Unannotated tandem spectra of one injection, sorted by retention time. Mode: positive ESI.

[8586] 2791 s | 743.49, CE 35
mz_values = [311.43, 315.27, 317.38, 365.34, 511.41, 571.39, 581.26, 607.27, 616.66, 655.94, 656.95, 679.94, 684.18, 693.50, 694.13, 694.75, 701.29, 727.86];
intensity_values = [68, 32, 49, 34, 33, 1000, 52, 187, 71, 141, 69, 35, 41, 131, 53, 43, 27, 30];

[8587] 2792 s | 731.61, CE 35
mz_values = [418.51, 477.19, 530.79, 535.42, 548.29, 572.79, 579.59, 589.31, 590.35, 606.77, 633.41, 654.12, 654.81, 680.39, 713.46];
intensity_values = [29, 14, 11, 10, 22, 24, 13, 101, 74, 30, 10, 65, 27, 16, 1000];

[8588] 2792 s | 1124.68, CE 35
mz_values = [863.39, 864.50, 899.64, 949.56, 967.48, 994.55, 995.54, 1037.57, 1038.54, 1062.68, 1065.58, 1066.56, 1067.62, 1096.59, 1105.55, 1106.57, 1107.56];
intensity_values = [21, 40, 16, 19, 11, 33, 80, 20, 63, 21, 344, 1000, 61, 34, 71, 276, 16];

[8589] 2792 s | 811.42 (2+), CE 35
mz_values = [666.11, 680.08, 680.97, 722.62, 727.63, 736.54, 737.38, 788.06, 788.88, 793.59, 994.37, 1065.45, 1066.44, 1164.43, 1165.42, 1166.43, 1221.47, 1222.49];
intensity_values = [250, 709, 114, 180, 70, 1000, 221, 152, 44, 75, 43, 95, 60, 197, 153, 52, 103, 87];

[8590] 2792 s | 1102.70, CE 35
mz_values = [339.27, 485.34, 486.28, 487.14, 607.17, 608.19, 647.25, 648.32, 665.14, 666.22, 746.29, 891.85, 892.62, 971.53, 989.47, 1044.26, 1083.33, 1084.42];
intensity_values = [95, 196, 263, 82, 88, 75, 211, 348, 871, 1000, 49, 59, 85, 80, 76, 297, 50, 462];

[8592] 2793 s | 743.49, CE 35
mz_values = [311.28, 317.26, 335.43, 355.51, 492.82, 571.35, 607.20, 607.89, 612.44, 646.21, 655.49, 656.53, 680.07, 681.55, 688.10, 693.74, 725.07, 728.19];
intensity_values = [75, 84, 42, 22, 36, 1000, 138, 35, 23, 57, 125, 135, 71, 41, 29, 146, 70, 28];

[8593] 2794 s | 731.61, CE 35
mz_values = [391.52, 505.07, 519.32, 530.60, 548.76, 569.61, 570.35, 588.57, 589.23, 590.59, 606.50, 633.47, 654.42, 713.39];
intensity_values = [10, 14, 37, 15, 29, 42, 18, 14, 59, 110, 28, 13, 88, 1000];

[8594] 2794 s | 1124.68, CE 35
mz_values = [863.34, 864.42, 899.49, 949.65, 967.52, 994.60, 995.58, 1037.52, 1038.61, 1062.70, 1065.57, 1066.55, 1067.53, 1095.55, 1096.55, 1105.50, 1106.52, 1107.44];
intensity_values = [23, 33, 24, 21, 13, 46, 83, 17, 53, 20, 413, 1000, 67, 13, 30, 95, 278, 17];

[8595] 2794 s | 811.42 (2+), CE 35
mz_values = [665.79, 666.50, 680.05, 680.96, 722.35, 723.02, 727.63, 736.51, 737.39, 787.75, 788.44, 793.06, 1065.42, 1164.44, 1165.46, 1166.47, 1221.46, 1222.46];
intensity_values = [114, 138, 737, 111, 92, 128, 50, 1000, 190, 66, 114, 82, 88, 194, 149, 51, 90, 85];

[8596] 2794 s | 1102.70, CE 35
mz_values = [339.22, 485.30, 486.21, 487.27, 504.27, 607.20, 608.32, 647.23, 648.32, 665.24, 666.31, 892.33, 893.45, 971.56, 989.53, 1044.46, 1083.73, 1084.65];
intensity_values = [67, 211, 245, 75, 86, 68, 141, 226, 347, 773, 1000, 129, 73, 63, 78, 279, 131, 389];

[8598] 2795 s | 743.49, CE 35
mz_values = [311.35, 317.39, 367.42, 399.85, 511.47, 515.47, 571.44, 607.47, 608.33, 655.77, 656.59, 667.48, 678.83, 679.65, 684.43, 693.66, 724.46, 725.19];
intensity_values = [52, 40, 38, 33, 50, 38, 1000, 160, 128, 236, 50, 47, 33, 30, 60, 116, 34, 106];

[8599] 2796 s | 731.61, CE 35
mz_values = [210.09, 316.20, 452.64, 519.53, 530.80, 532.25, 548.64, 569.46, 571.47, 589.50, 590.47, 654.46, 697.42, 702.12, 712.88, 713.51];
intensity_values = [20, 12, 24, 14, 13, 23, 32, 124, 17, 170, 182, 129, 15, 46, 106, 1000];

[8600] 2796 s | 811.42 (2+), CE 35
mz_values = [666.10, 679.77, 680.47, 722.21, 723.01, 727.69, 736.56, 737.41, 788.11, 788.95, 793.60, 1065.41, 1066.46, 1164.47, 1165.46, 1166.45, 1221.47, 1222.43];
intensity_values = [243, 296, 532, 52, 172, 69, 1000, 285, 166, 51, 108, 89, 87, 175, 193, 63, 78, 107];

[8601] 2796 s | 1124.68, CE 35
mz_values = [863.44, 864.36, 899.45, 949.55, 994.67, 995.58, 1038.00, 1038.66, 1062.58, 1065.50, 1066.53, 1067.59, 1078.43, 1095.95, 1096.60, 1105.77, 1106.55, 1107.66];
intensity_values = [19, 31, 16, 15, 30, 74, 19, 53, 20, 190, 1000, 65, 13, 11, 34, 65, 231, 27];

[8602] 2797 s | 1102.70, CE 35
mz_values = [339.16, 485.34, 486.22, 487.27, 504.22, 607.25, 608.30, 647.23, 648.32, 665.26, 666.29, 746.33, 892.33, 893.31, 989.41, 1043.74, 1044.49, 1084.50];
intensity_values = [73, 226, 238, 73, 56, 60, 91, 211, 296, 705, 1000, 48, 77, 75, 77, 94, 212, 387];

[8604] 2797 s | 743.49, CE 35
mz_values = [311.25, 317.32, 335.27, 391.21, 419.52, 479.74, 497.53, 511.10, 571.38, 607.28, 608.35, 619.57, 627.30, 645.44, 655.87, 693.54, 725.23, 727.54];
intensity_values = [55, 116, 87, 26, 25, 31, 47, 34, 1000, 178, 59, 39, 25, 37, 224, 341, 129, 26];

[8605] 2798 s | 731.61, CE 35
mz_values = [265.51, 407.44, 473.20, 530.13, 569.37, 570.55, 576.28, 589.44, 590.32, 592.63, 605.38, 615.52, 653.83, 654.62, 657.05, 660.81, 668.46, 713.36];
intensity_values = [15, 25, 21, 19, 105, 79, 15, 130, 196, 12, 36, 26, 41, 51, 27, 24, 21, 1000];

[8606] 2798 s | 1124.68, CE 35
mz_values = [863.46, 864.42, 898.35, 899.49, 949.56, 994.48, 995.52, 1037.71, 1038.68, 1062.65, 1065.69, 1066.58, 1067.61, 1095.89, 1096.77, 1105.71, 1106.60, 1107.56];
intensity_values = [23, 37, 12, 22, 23, 24, 77, 20, 68, 23, 271, 1000, 90, 16, 28, 61, 263, 22];

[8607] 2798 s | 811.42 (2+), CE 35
mz_values = [665.74, 666.43, 680.09, 681.02, 722.72, 736.58, 737.34, 787.86, 788.50, 793.09, 793.98, 994.43, 1065.39, 1066.47, 1164.46, 1165.44, 1221.42, 1222.43];
intensity_values = [116, 152, 688, 140, 201, 1000, 213, 65, 123, 82, 78, 68, 94, 81, 174, 191, 97, 102];

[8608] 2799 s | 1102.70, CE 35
mz_values = [339.21, 485.26, 486.27, 487.32, 504.16, 607.27, 608.24, 647.23, 648.27, 665.26, 666.26, 834.21, 892.40, 893.46, 971.36, 989.37, 1044.37, 1084.60];
intensity_values = [71, 186, 272, 58, 75, 100, 124, 211, 313, 776, 1000, 48, 88, 98, 64, 86, 273, 430];

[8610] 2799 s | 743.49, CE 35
mz_values = [311.14, 317.30, 335.22, 515.28, 554.59, 571.44, 607.34, 608.42, 641.21, 645.98, 646.73, 651.45, 656.69, 666.16, 679.83, 684.68, 693.51, 725.07];
intensity_values = [74, 64, 86, 68, 68, 1000, 290, 54, 51, 129, 54, 48, 93, 54, 44, 62, 203, 109];

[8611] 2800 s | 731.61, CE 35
mz_values = [452.96, 530.31, 548.59, 569.53, 570.36, 589.41, 590.44, 601.30, 606.59, 654.32, 682.10, 713.33, 713.93];
intensity_values = [16, 15, 47, 102, 24, 52, 110, 13, 29, 165, 13, 1000, 14];

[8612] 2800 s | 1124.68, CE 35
mz_values = [863.37, 864.44, 899.50, 949.58, 967.61, 994.64, 995.63, 1037.74, 1038.56, 1062.61, 1065.52, 1066.53, 1067.59, 1078.64, 1096.55, 1106.48, 1107.52];
intensity_values = [15, 29, 20, 17, 12, 29, 65, 17, 61, 20, 145, 1000, 68, 14, 33, 317, 23];

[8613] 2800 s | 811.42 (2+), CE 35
mz_values = [665.74, 666.53, 680.00, 680.85, 722.30, 723.03, 736.55, 737.43, 787.77, 788.51, 793.08, 1065.38, 1066.37, 1164.41, 1165.53, 1166.53, 1221.48, 1222.47];
intensity_values = [108, 157, 657, 105, 92, 118, 1000, 144, 80, 100, 76, 96, 55, 197, 152, 52, 92, 78];

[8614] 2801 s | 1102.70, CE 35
mz_values = [339.10, 391.20, 485.17, 486.21, 487.14, 504.32, 607.28, 608.23, 647.18, 648.26, 665.21, 666.29, 892.39, 893.33, 971.30, 1043.61, 1044.38, 1084.58];
intensity_values = [101, 55, 149, 214, 85, 75, 112, 65, 173, 266, 691, 1000, 119, 75, 69, 71, 262, 388];

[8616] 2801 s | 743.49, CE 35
mz_values = [261.25, 273.40, 311.22, 315.39, 317.15, 396.33, 571.28, 607.09, 641.21, 645.21, 646.88, 656.17, 672.18, 684.42, 685.09, 693.55, 724.59, 725.44];
intensity_values = [42, 24, 23, 42, 84, 39, 1000, 176, 44, 34, 25, 48, 37, 33, 30, 179, 57, 63];

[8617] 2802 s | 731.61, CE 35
mz_values = [391.48, 504.93, 513.00, 530.47, 548.57, 569.42, 570.50, 574.30, 589.17, 590.30, 595.63, 654.40, 670.23, 712.84, 713.46];
intensity_values = [21, 11, 11, 15, 30, 57, 52, 15, 102, 61, 19, 124, 11, 221, 1000];

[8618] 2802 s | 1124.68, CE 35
mz_values = [863.42, 864.41, 898.39, 948.61, 949.61, 994.60, 995.53, 1037.52, 1038.57, 1061.71, 1062.74, 1065.53, 1066.53, 1067.62, 1095.52, 1096.53, 1105.56, 1106.57];
intensity_values = [49, 31, 20, 22, 23, 85, 79, 54, 65, 14, 19, 1000, 1000, 52, 31, 38, 220, 266];

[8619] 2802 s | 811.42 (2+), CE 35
mz_values = [665.71, 666.46, 679.99, 680.96, 722.60, 727.59, 736.57, 737.48, 788.03, 788.98, 793.61, 1065.39, 1066.39, 1164.44, 1165.51, 1166.45, 1221.45, 1222.46];
intensity_values = [109, 158, 615, 109, 168, 60, 1000, 171, 147, 50, 87, 77, 57, 163, 155, 52, 84, 89];

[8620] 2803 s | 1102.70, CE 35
mz_values = [339.26, 485.24, 486.29, 487.05, 504.31, 536.03, 607.36, 608.24, 647.27, 648.27, 665.28, 666.30, 892.44, 893.29, 989.37, 1044.34, 1083.76, 1084.60];
intensity_values = [89, 205, 177, 46, 56, 40, 73, 79, 148, 258, 720, 1000, 100, 51, 45, 255, 59, 358];

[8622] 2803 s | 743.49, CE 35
mz_values = [311.22, 317.46, 456.32, 471.29, 497.41, 571.49, 589.53, 604.23, 607.21, 644.77, 646.98, 655.95, 679.99, 684.18, 693.32, 694.28, 725.09, 727.62];
intensity_values = [20, 31, 30, 19, 20, 1000, 31, 19, 43, 25, 40, 164, 19, 28, 218, 68, 171, 60];

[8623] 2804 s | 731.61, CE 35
mz_values = [399.39, 404.36, 453.27, 530.31, 540.20, 569.53, 589.21, 590.40, 592.74, 596.58, 606.53, 618.22, 654.20, 713.37, 714.10, 717.67];
intensity_values = [16, 18, 11, 17, 20, 32, 62, 91, 29, 15, 14, 22, 100, 1000, 13, 21];

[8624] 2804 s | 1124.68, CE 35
mz_values = [863.34, 864.43, 898.48, 899.57, 949.52, 994.56, 995.64, 1037.59, 1038.52, 1062.71, 1065.52, 1066.53, 1067.63, 1095.51, 1096.53, 1105.53, 1106.52, 1107.50];
intensity_values = [41, 41, 20, 18, 20, 76, 78, 39, 67, 21, 765, 1000, 61, 25, 29, 177, 266, 22];

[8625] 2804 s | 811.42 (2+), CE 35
mz_values = [666.03, 679.74, 680.46, 681.38, 722.61, 728.03, 736.21, 736.95, 788.07, 793.57, 994.39, 1065.39, 1066.42, 1164.42, 1165.49, 1166.46, 1221.44, 1222.49];
intensity_values = [336, 553, 729, 53, 265, 92, 700, 1000, 199, 147, 66, 122, 69, 308, 206, 55, 142, 132];

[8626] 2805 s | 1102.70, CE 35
mz_values = [339.21, 485.39, 486.25, 487.27, 504.24, 607.26, 608.19, 647.18, 648.31, 665.22, 666.21, 892.38, 893.37, 971.19, 989.40, 1044.45, 1083.83, 1084.55];
intensity_values = [67, 123, 185, 95, 51, 94, 102, 233, 309, 806, 1000, 88, 84, 55, 77, 319, 72, 335];

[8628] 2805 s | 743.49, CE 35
mz_values = [311.34, 317.25, 335.10, 497.11, 511.65, 515.46, 571.30, 601.86, 607.35, 608.28, 646.79, 655.58, 661.69, 666.90, 683.95, 688.10, 693.45, 725.30];
intensity_values = [50, 34, 37, 24, 24, 23, 1000, 27, 61, 43, 96, 57, 33, 45, 75, 45, 287, 104];

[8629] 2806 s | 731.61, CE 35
mz_values = [289.28, 313.17, 471.03, 569.40, 589.28, 590.46, 592.19, 633.45, 654.43, 672.79, 713.41];
intensity_values = [27, 16, 21, 28, 54, 171, 11, 26, 101, 16, 1000];

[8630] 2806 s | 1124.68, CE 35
mz_values = [863.43, 864.44, 898.52, 899.50, 948.51, 949.52, 994.61, 995.53, 1037.57, 1038.54, 1062.64, 1065.56, 1066.55, 1067.51, 1095.52, 1096.58, 1105.56, 1106.53];
intensity_values = [28, 35, 17, 16, 18, 26, 57, 75, 31, 60, 23, 528, 1000, 44, 24, 34, 126, 264];

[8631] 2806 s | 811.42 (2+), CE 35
mz_values = [666.14, 666.93, 680.08, 680.96, 722.26, 722.96, 727.63, 736.59, 737.45, 787.72, 788.45, 793.41, 1065.40, 1066.37, 1164.45, 1165.38, 1221.55, 1222.50];
intensity_values = [194, 47, 642, 128, 63, 146, 55, 1000, 173, 56, 136, 102, 82, 80, 172, 157, 91, 90];

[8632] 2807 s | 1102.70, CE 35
mz_values = [339.11, 485.31, 486.25, 487.27, 607.36, 608.33, 633.30, 647.19, 648.32, 665.24, 666.30, 892.46, 893.38, 989.28, 1043.83, 1044.53, 1083.86, 1084.62];
intensity_values = [112, 186, 210, 67, 107, 80, 56, 250, 301, 926, 1000, 100, 56, 75, 100, 174, 95, 347];

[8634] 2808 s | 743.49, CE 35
mz_values = [311.31, 315.21, 317.50, 335.33, 570.83, 571.45, 589.39, 607.42, 646.96, 655.93, 680.53, 684.37, 693.38, 694.10, 707.39, 715.60, 725.14, 727.10];
intensity_values = [108, 64, 56, 99, 107, 1000, 31, 184, 98, 29, 44, 76, 267, 41, 31, 42, 125, 28];

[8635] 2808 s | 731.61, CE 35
mz_values = [224.89, 328.33, 373.59, 377.20, 382.27, 388.27, 448.02, 471.26, 548.63, 569.44, 589.36, 590.49, 606.52, 654.30, 673.99, 689.53, 713.27, 714.00];
intensity_values = [22, 14, 23, 14, 10, 23, 13, 24, 20, 25, 66, 144, 28, 33, 16, 13, 1000, 27];

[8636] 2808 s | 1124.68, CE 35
mz_values = [863.33, 864.41, 882.52, 899.52, 949.47, 994.48, 995.56, 1037.57, 1038.55, 1062.67, 1065.58, 1066.57, 1067.65, 1095.46, 1096.58, 1105.49, 1106.56, 1107.68];
intensity_values = [25, 35, 14, 20, 22, 44, 76, 28, 59, 24, 396, 1000, 62, 18, 38, 75, 272, 16];

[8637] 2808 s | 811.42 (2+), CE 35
mz_values = [666.10, 679.82, 680.48, 722.66, 723.46, 727.85, 736.57, 737.44, 788.00, 788.91, 793.15, 1065.33, 1066.36, 1164.42, 1165.48, 1166.39, 1221.47, 1222.49];
intensity_values = [182, 338, 391, 189, 47, 80, 1000, 183, 165, 47, 78, 92, 55, 183, 150, 51, 90, 78];

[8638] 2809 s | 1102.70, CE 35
mz_values = [339.11, 372.20, 485.31, 486.20, 487.16, 505.37, 607.17, 608.22, 647.31, 648.30, 665.28, 666.31, 892.47, 893.37, 989.39, 1043.68, 1044.40, 1084.52];
intensity_values = [63, 64, 187, 177, 49, 78, 81, 100, 194, 322, 730, 1000, 98, 104, 63, 48, 235, 418];

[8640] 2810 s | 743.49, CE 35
mz_values = [311.38, 315.34, 317.28, 335.32, 497.59, 571.39, 607.31, 609.29, 645.43, 647.39, 656.05, 666.40, 680.02, 685.25, 693.70, 695.83, 724.84, 727.87];
intensity_values = [31, 39, 86, 94, 46, 1000, 203, 75, 67, 39, 291, 47, 101, 44, 132, 33, 181, 112];

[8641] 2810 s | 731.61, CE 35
mz_values = [352.10, 365.41, 374.29, 392.72, 528.47, 530.39, 563.81, 589.34, 590.38, 591.32, 592.82, 601.61, 606.58, 633.24, 654.36, 713.40];
intensity_values = [20, 19, 16, 50, 32, 23, 44, 157, 76, 22, 18, 18, 10, 17, 59, 1000];

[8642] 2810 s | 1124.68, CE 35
mz_values = [864.42, 882.51, 899.41, 949.62, 967.66, 994.47, 995.54, 1037.59, 1038.56, 1062.57, 1065.72, 1066.56, 1067.52, 1096.52, 1105.76, 1106.57, 1107.69];
intensity_values = [42, 12, 22, 22, 14, 28, 93, 11, 65, 22, 317, 1000, 86, 33, 60, 277, 27];

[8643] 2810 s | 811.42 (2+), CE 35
mz_values = [666.02, 666.98, 680.07, 680.82, 722.31, 723.16, 727.67, 736.59, 737.42, 788.08, 793.13, 1065.42, 1066.40, 1164.47, 1165.45, 1166.43, 1221.46, 1222.48];
intensity_values = [223, 58, 648, 134, 83, 150, 73, 1000, 266, 185, 77, 74, 73, 174, 186, 46, 87, 105];

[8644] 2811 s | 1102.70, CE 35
mz_values = [339.07, 485.27, 486.20, 487.17, 504.18, 607.20, 608.29, 647.34, 648.37, 665.23, 666.23, 892.24, 971.32, 989.46, 1043.72, 1044.39, 1083.65, 1084.49];
intensity_values = [85, 168, 203, 77, 73, 117, 104, 263, 266, 792, 1000, 65, 59, 80, 95, 184, 155, 326];

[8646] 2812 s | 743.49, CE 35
mz_values = [311.34, 317.01, 335.32, 486.55, 511.64, 530.68, 534.32, 571.40, 589.31, 607.35, 608.38, 646.10, 646.78, 655.88, 680.21, 693.65, 709.98, 724.87];
intensity_values = [45, 108, 24, 43, 23, 21, 37, 1000, 45, 72, 129, 62, 23, 150, 29, 83, 24, 94];

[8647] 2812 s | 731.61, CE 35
mz_values = [397.18, 474.67, 548.31, 569.55, 571.34, 572.17, 589.32, 590.40, 654.24, 712.70, 713.32, 713.95];
intensity_values = [21, 14, 16, 33, 17, 12, 79, 79, 90, 54, 1000, 22];

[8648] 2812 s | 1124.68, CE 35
mz_values = [863.50, 864.48, 898.49, 899.51, 948.54, 949.51, 994.51, 995.57, 1037.55, 1038.54, 1062.59, 1065.52, 1066.54, 1067.52, 1095.59, 1096.60, 1105.59, 1106.57];
intensity_values = [42, 35, 19, 22, 20, 23, 76, 86, 47, 60, 24, 897, 1000, 47, 30, 39, 208, 261];

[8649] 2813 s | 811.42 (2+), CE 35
mz_values = [665.80, 666.55, 680.06, 680.95, 722.25, 723.04, 727.72, 736.54, 737.46, 788.07, 793.06, 793.96, 1065.46, 1066.42, 1164.41, 1165.46, 1221.44, 1222.46];
intensity_values = [107, 161, 602, 113, 70, 120, 75, 1000, 176, 149, 90, 60, 69, 55, 183, 137, 82, 80];

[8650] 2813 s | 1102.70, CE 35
mz_values = [339.18, 340.12, 485.34, 486.28, 487.15, 504.17, 607.15, 608.23, 647.28, 648.34, 665.28, 666.22, 892.42, 893.38, 971.54, 1044.30, 1083.65, 1084.45];
intensity_values = [94, 55, 202, 157, 76, 60, 111, 90, 292, 267, 825, 1000, 91, 58, 70, 273, 67, 362];

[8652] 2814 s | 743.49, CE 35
mz_values = [311.27, 335.36, 448.15, 515.71, 571.35, 589.41, 607.16, 645.37, 646.26, 647.20, 655.75, 656.42, 684.02, 693.41, 694.07, 725.10, 726.14, 728.15];
intensity_values = [97, 46, 33, 60, 1000, 50, 162, 32, 52, 39, 84, 44, 38, 39, 49, 124, 59, 37];

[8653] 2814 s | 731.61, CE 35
mz_values = [436.31, 505.24, 530.63, 548.98, 565.29, 589.23, 590.34, 654.57, 713.36];
intensity_values = [26, 26, 28, 30, 14, 16, 131, 40, 1000];

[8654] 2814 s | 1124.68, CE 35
mz_values = [863.38, 864.44, 882.50, 899.42, 949.48, 994.46, 995.55, 1037.70, 1038.52, 1062.62, 1065.57, 1066.57, 1067.52, 1078.67, 1096.59, 1105.68, 1106.59, 1107.58];
intensity_values = [23, 27, 10, 22, 22, 31, 89, 34, 71, 14, 329, 1000, 103, 13, 39, 76, 252, 23];

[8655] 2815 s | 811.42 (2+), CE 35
mz_values = [665.82, 666.45, 680.05, 681.12, 722.30, 723.02, 727.72, 736.21, 736.96, 788.07, 793.10, 793.89, 1065.41, 1066.42, 1164.48, 1165.46, 1221.46, 1222.51];
intensity_values = [146, 208, 822, 161, 97, 162, 106, 599, 1000, 204, 80, 66, 131, 70, 229, 221, 140, 126];

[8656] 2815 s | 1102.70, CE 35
mz_values = [339.15, 485.29, 486.24, 504.24, 505.25, 607.30, 608.19, 647.20, 648.35, 665.25, 666.29, 834.35, 892.28, 893.25, 1043.21, 1044.26, 1083.25, 1084.47];
intensity_values = [101, 198, 251, 53, 54, 103, 112, 318, 273, 1000, 899, 49, 60, 51, 95, 250, 134, 310];

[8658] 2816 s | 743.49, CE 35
mz_values = [261.43, 311.22, 315.25, 317.36, 335.23, 515.36, 571.47, 601.74, 606.42, 607.25, 608.12, 655.70, 656.74, 692.99, 693.81, 698.72, 725.04, 727.89];
intensity_values = [25, 39, 33, 37, 46, 20, 1000, 24, 48, 134, 98, 129, 40, 84, 55, 33, 189, 101];

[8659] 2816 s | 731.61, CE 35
mz_values = [307.26, 406.13, 451.68, 453.17, 454.42, 530.65, 569.47, 589.53, 590.30, 592.45, 606.57, 639.68, 654.41, 665.91, 674.25, 713.32, 713.95];
intensity_values = [14, 13, 11, 17, 17, 29, 48, 115, 40, 44, 41, 13, 58, 26, 28, 1000, 46];

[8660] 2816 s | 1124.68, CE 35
mz_values = [863.41, 864.48, 898.47, 899.51, 949.63, 994.51, 995.51, 1037.56, 1038.53, 1062.64, 1065.53, 1066.52, 1067.51, 1095.57, 1096.59, 1105.60, 1106.58, 1107.66];
intensity_values = [30, 35, 19, 27, 19, 64, 86, 40, 62, 27, 722, 1000, 75, 28, 37, 175, 253, 18];

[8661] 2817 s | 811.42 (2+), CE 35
mz_values = [666.11, 679.75, 680.41, 722.64, 723.46, 727.68, 736.60, 737.40, 788.21, 793.20, 793.96, 1065.39, 1066.40, 1164.50, 1165.49, 1166.46, 1221.44, 1222.42];
intensity_values = [229, 287, 522, 205, 58, 77, 1000, 251, 142, 72, 56, 81, 84, 142, 187, 56, 88, 111];

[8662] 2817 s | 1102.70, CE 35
mz_values = [339.31, 485.30, 486.24, 487.18, 504.21, 607.21, 608.29, 647.36, 648.25, 665.27, 666.33, 892.37, 893.19, 971.39, 989.25, 1044.24, 1083.88, 1084.63];
intensity_values = [89, 172, 164, 71, 54, 102, 117, 250, 274, 657, 1000, 98, 70, 62, 53, 349, 64, 296];

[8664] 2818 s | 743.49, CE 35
mz_values = [311.39, 317.07, 335.14, 517.50, 559.36, 571.43, 607.34, 608.32, 610.47, 645.32, 646.47, 656.08, 679.91, 684.38, 687.80, 693.44, 725.23, 727.86];
intensity_values = [93, 31, 41, 30, 43, 1000, 155, 35, 36, 34, 31, 40, 34, 38, 34, 240, 126, 44];

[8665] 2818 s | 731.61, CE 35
mz_values = [307.27, 335.28, 475.10, 569.41, 589.40, 590.56, 627.21, 654.22, 703.51, 713.33, 714.02, 717.05];
intensity_values = [51, 11, 18, 52, 46, 33, 21, 22, 16, 1000, 72, 10];

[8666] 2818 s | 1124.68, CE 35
mz_values = [863.59, 864.52, 899.51, 948.62, 949.65, 994.71, 995.56, 1037.80, 1038.61, 1062.76, 1065.50, 1066.53, 1067.48, 1096.00, 1096.70, 1105.49, 1106.52, 1107.43];
intensity_values = [22, 34, 20, 13, 21, 35, 83, 22, 62, 13, 301, 1000, 78, 14, 32, 59, 263, 20];

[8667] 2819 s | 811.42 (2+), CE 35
mz_values = [665.76, 666.52, 679.75, 680.46, 722.36, 722.98, 728.08, 736.52, 737.39, 788.07, 788.84, 793.48, 1065.42, 1066.46, 1164.40, 1165.44, 1221.48, 1222.52];
intensity_values = [127, 168, 357, 507, 89, 130, 57, 1000, 218, 165, 58, 61, 88, 55, 197, 153, 114, 83];

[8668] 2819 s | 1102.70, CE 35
mz_values = [339.11, 485.35, 486.28, 487.20, 504.16, 607.34, 608.33, 647.20, 648.19, 665.21, 666.25, 892.61, 971.47, 989.45, 1043.54, 1044.39, 1083.67, 1084.57];
intensity_values = [135, 273, 260, 48, 90, 111, 83, 350, 281, 1000, 974, 165, 93, 56, 55, 292, 78, 422];

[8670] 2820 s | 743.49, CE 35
mz_values = [311.30, 315.14, 335.21, 497.45, 571.45, 602.75, 606.21, 607.32, 608.43, 632.55, 646.63, 655.60, 656.57, 684.91, 693.32, 694.55, 725.26, 731.67];
intensity_values = [28, 44, 44, 28, 1000, 37, 31, 149, 61, 31, 39, 66, 71, 58, 266, 64, 58, 42];

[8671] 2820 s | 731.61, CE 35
mz_values = [473.44, 548.76, 577.43, 589.37, 590.42, 606.46, 654.17, 713.43];
intensity_values = [16, 15, 17, 185, 86, 23, 221, 1000];

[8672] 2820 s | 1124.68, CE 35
mz_values = [863.32, 864.41, 899.60, 948.59, 949.63, 994.59, 995.53, 1037.54, 1038.53, 1062.65, 1065.58, 1066.52, 1067.56, 1095.52, 1096.58, 1105.49, 1106.49, 1107.69];
intensity_values = [23, 32, 20, 18, 22, 43, 83, 33, 59, 18, 455, 1000, 67, 18, 36, 98, 248, 15];

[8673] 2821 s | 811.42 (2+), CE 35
mz_values = [666.09, 666.94, 680.04, 681.00, 722.74, 736.61, 737.48, 788.12, 788.90, 793.03, 994.41, 1065.47, 1066.41, 1164.49, 1165.51, 1166.58, 1221.50, 1222.45];
intensity_values = [228, 50, 736, 126, 187, 1000, 208, 121, 47, 57, 44, 76, 98, 175, 176, 48, 100, 110];

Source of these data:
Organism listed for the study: Spinacia oleracea
Mass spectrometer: LTQ-FT (Thermo Fisher Scientific)
Sample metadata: organism: Spinacia oleracea; tissue: leaf; treatment: no film; cultivar: Nihon
Accession: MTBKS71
